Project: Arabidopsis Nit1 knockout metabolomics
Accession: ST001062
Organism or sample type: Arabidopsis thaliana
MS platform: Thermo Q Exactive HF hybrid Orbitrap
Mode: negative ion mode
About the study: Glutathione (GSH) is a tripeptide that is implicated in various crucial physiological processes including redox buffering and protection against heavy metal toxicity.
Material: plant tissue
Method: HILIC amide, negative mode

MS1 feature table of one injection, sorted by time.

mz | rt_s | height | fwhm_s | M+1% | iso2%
190.928 | 697 | 7.5e5 | 108 | - | -
146.938 | 698 | 6.0e5 | 90 | 4 | -
133.013 | 700 | 5.3e5 | 3 | - | -
168.886 | 700 | 1.4e6 | 43 | - | -
180.973 | 700 | 9.5e5 | 38 | - | -
178.977 | 701 | 6.5e5 | 37 | - | -
101.023 | 703 | 6.4e5 | 11 | 6 | -
133.013 | 703 | 5.4e5 | 5 | - | -
242.900 | 703 | 4.4e5 | 96 | - | -
154.973 | 704 | 3.2e5 | 2 | - | -
206.972 | 704 | 4.9e5 | 39 | - | -
116.927 | 705 | 2.7e5 | 16 | - | -
101.023 | 708 | 6.4e5 | 7 | - | -
96.968 | 708 | 3.8e5 | 3 | - | -
186.897 | 708 | 3.1e5 | 124 | - | -
195.906 | 708 | 3.0e6 | 94 | - | -
239.904 | 708 | 1.5e6 | 94 | - | -
103.919 | 708 | 3.6e5 | 40 | - | -
133.013 | 710 | 5.0e5 | 3 | - | -
101.023 | 713 | 5.3e5 | 2 | 6 | -
96.968 | 713 | 3.4e5 | 2 | - | -
101.023 | 714 | 5.5e5 | 2 | 6 | -
133.013 | 714 | 5.5e5 | 6 | - | -
101.023 | 718 | 6.0e5 | 9 | - | -
170.883 | 718 | 5.0e5 | 62 | - | -
133.013 | 718 | 5.0e5 | 3 | - | -
96.968 | 718 | 3.6e5 | 8 | - | -
213.916 | 721 | 3.0e5 | 92 | - | -
133.013 | 722 | 5.5e5 | 3 | - | -
96.968 | 722 | 3.3e5 | 2 | - | -
133.013 | 723 | 5.5e5 | 4 | - | -
112.985 | 724 | 5.6e5 | 3 | - | -
170.883 | 724 | 4.7e5 | 4 | - | -
146.938 | 724 | 4.5e5 | 29 | - | -
96.968 | 724 | 3.2e5 | 3 | - | -
128.034 | 725 | 1.8e6 | 14 | - | -
101.023 | 725 | 5.9e5 | 6 | - | -
112.985 | 729 | 6.0e5 | 10 | - | -
133.013 | 729 | 5.3e5 | 3 | - | -
96.968 | 731 | 3.0e5 | 4 | - | -
212.884 | 731 | 7.8e5 | 122 | - | -
101.023 | 731 | 5.4e5 | 7 | - | -
275.998 | 731 | 3.7e5 | 100 | - | -
133.013 | 733 | 5.7e5 | 5 | - | -
112.985 | 733 | 4.8e5 | 3 | - | -
96.968 | 734 | 3.4e5 | 5 | - | -
122.893 | 735 | 3.5e5 | 103 | - | -
103.919 | 735 | 3.3e5 | 23 | - | -
168.886 | 735 | 1.7e6 | 55 | 3 | -
96.968 | 738 | 2.8e5 | 4 | - | -
133.013 | 739 | 5.7e5 | 4 | - | -
141.867 | 739 | 2.9e5 | 11 | - | -
101.023 | 741 | 5.4e5 | 7 | - | -
170.883 | 741 | 5.2e5 | 54 | - | -
96.968 | 742 | 2.8e5 | 4 | - | -
101.023 | 743 | 5.3e5 | 7 | - | -
133.013 | 744 | 5.6e5 | 4 | - | -
96.968 | 746 | 2.7e5 | 3 | - | -
112.985 | 747 | 5.5e5 | 3 | - | -
128.034 | 750 | 1.8e6 | 25 | - | -
133.013 | 750 | 5.8e5 | 6 | - | -
101.023 | 750 | 5.4e5 | 6 | - | -
132.867 | 750 | 2.9e5 | 14 | - | -
133.013 | 756 | 5.7e5 | 3 | - | -
168.886 | 757 | 1.3e6 | 42 | - | -
133.013 | 757 | 5.9e5 | 3 | - | -
133.013 | 764 | 5.7e5 | 5 | - | -
101.023 | 764 | 5.1e5 | 12 | 6 | -
132.867 | 764 | 2.8e5 | 7 | - | -
133.013 | 768 | 5.9e5 | 4 | - | -
162.939 | 770 | 3.0e5 | 32 | - | -
112.985 | 771 | 5.5e5 | 2 | - | -
162.939 | 774 | 2.8e5 | 4 | - | -
101.023 | 780 | 5.1e5 | 23 | - | -
112.985 | 786 | 4.6e5 | 3 | - | -
116.927 | 787 | 2.7e5 | 9 | - | -
133.013 | 788 | 5.9e5 | 24 | - | -
401.899 | 788 | 4.5e5 | 77 | - | -
112.985 | 789 | 4.9e5 | 2 | - | -
101.023 | 789 | 4.0e5 | 2 | 8 | -
128.034 | 794 | 1.9e6 | 39 | - | -
245.895 | 794 | 1.1e6 | 118 | - | -
101.023 | 794 | 4.7e5 | 5 | - | -
162.939 | 794 | 3.8e5 | 23 | - | -
101.023 | 796 | 4.6e5 | 5 | - | -
116.927 | 797 | 2.9e5 | 4 | - | -
133.013 | 797 | 5.3e5 | 7 | - | -
100.932 | 801 | 2.7e5 | 5 | - | -
101.023 | 802 | 3.9e5 | 1 | - | -
116.927 | 802 | 2.7e5 | 3 | - | -
133.013 | 805 | 5.0e5 | 30 | - | -
101.023 | 805 | 4.5e5 | 7 | - | -
116.927 | 805 | 3.2e5 | 3 | - | -
101.023 | 808 | 4.2e5 | 3 | - | -
100.932 | 808 | 3.0e5 | 8 | - | -
243.899 | 809 | 2.7e6 | 122 | - | -
231.943 | 809 | 1.2e6 | 107 | - | -
316.921 | 809 | 6.3e5 | 88 | - | -
101.023 | 810 | 4.2e5 | 4 | - | -
168.886 | 812 | 5.3e5 | 8 | - | -
101.023 | 813 | 3.8e5 | 3 | - | -
101.023 | 816 | 3.9e5 | 2 | - | -
100.932 | 819 | 3.6e5 | 2 | - | -
161.913 | 819 | 2.9e5 | 8 | - | -
168.886 | 819 | 4.6e5 | 12 | - | -
112.985 | 821 | 4.2e5 | 5 | - | -
101.023 | 821 | 4.1e5 | 15 | - | -
100.932 | 821 | 3.9e5 | 3 | - | -
116.927 | 822 | 4.3e5 | 17 | - | -
100.932 | 829 | 4.9e5 | 9 | - | -
112.985 | 829 | 4.2e5 | 3 | - | -
116.927 | 831 | 4.7e5 | 9 | - | -
101.023 | 832 | 3.8e5 | 3 | - | -
128.034 | 833 | 2.0e6 | 20 | - | -
101.023 | 833 | 4.0e5 | 2 | - | -
265.912 | 833 | 2.9e5 | 84 | - | -
116.927 | 834 | 4.8e5 | 3 | - | -
133.013 | 834 | 4.3e5 | 14 | - | -
101.023 | 837 | 4.0e5 | 4 | - | -
116.928 | 837 | 4.6e5 | 3 | - | -
101.023 | 839 | 3.6e5 | 3 | - | -
162.939 | 842 | 5.6e5 | 48 | - | -
101.023 | 842 | 3.8e5 | 8 | - | -
112.985 | 844 | 3.6e5 | 2 | - | -
112.985 | 847 | 3.4e5 | 3 | - | -
128.034 | 850 | 2.1e6 | 5 | - | -
162.939 | 850 | 6.3e5 | 31 | - | -
161.913 | 850 | 3.6e5 | 32 | - | -
133.013 | 852 | 3.7e5 | 3 | - | -
134.894 | 853 | 2.9e5 | 4 | - | -
101.023 | 853 | 3.6e5 | 13 | - | -
161.913 | 854 | 3.6e5 | 8 | - | -
133.013 | 855 | 3.4e5 | 3 | - | -
144.923 | 856 | 3.0e5 | 10 | - | -
115.920 | 857 | 3.2e5 | 4 | - | -
144.923 | 858 | 3.8e5 | 2 | - | -
133.013 | 858 | 3.7e5 | 2 | - | -
134.894 | 858 | 3.0e5 | 5 | - | -
112.985 | 860 | 4.2e5 | 4 | - | -
101.023 | 863 | 3.0e5 | 2 | - | -
115.920 | 864 | 5.2e5 | 3 | - | -
133.013 | 868 | 4.0e5 | 10 | - | -
144.923 | 869 | 6.0e5 | 11 | - | -
128.034 | 870 | 2.0e6 | 13 | - | -
134.894 | 870 | 2.9e5 | 2 | - | -
161.913 | 872 | 3.0e5 | 8 | - | -
144.923 | 872 | 6.8e5 | 3 | - | -
115.920 | 872 | 7.2e5 | 9 | - | -
115.920 | 873 | 7.9e5 | 2 | - | -
112.985 | 873 | 4.2e5 | 2 | 3 | -
101.023 | 874 | 3.1e5 | 8 | - | -
101.933 | 875 | 2.8e5 | 7 | - | -
101.023 | 876 | 2.8e5 | 2 | - | -
134.894 | 879 | 2.9e5 | 3 | - | -
128.034 | 881 | 2.1e6 | 10 | - | -
162.939 | 881 | 4.5e5 | 16 | - | -
115.920 | 887 | 9.6e5 | 13 | - | -
115.920 | 891 | 1.0e6 | 5 | - | -
134.894 | 892 | 4.1e5 | 7 | - | -
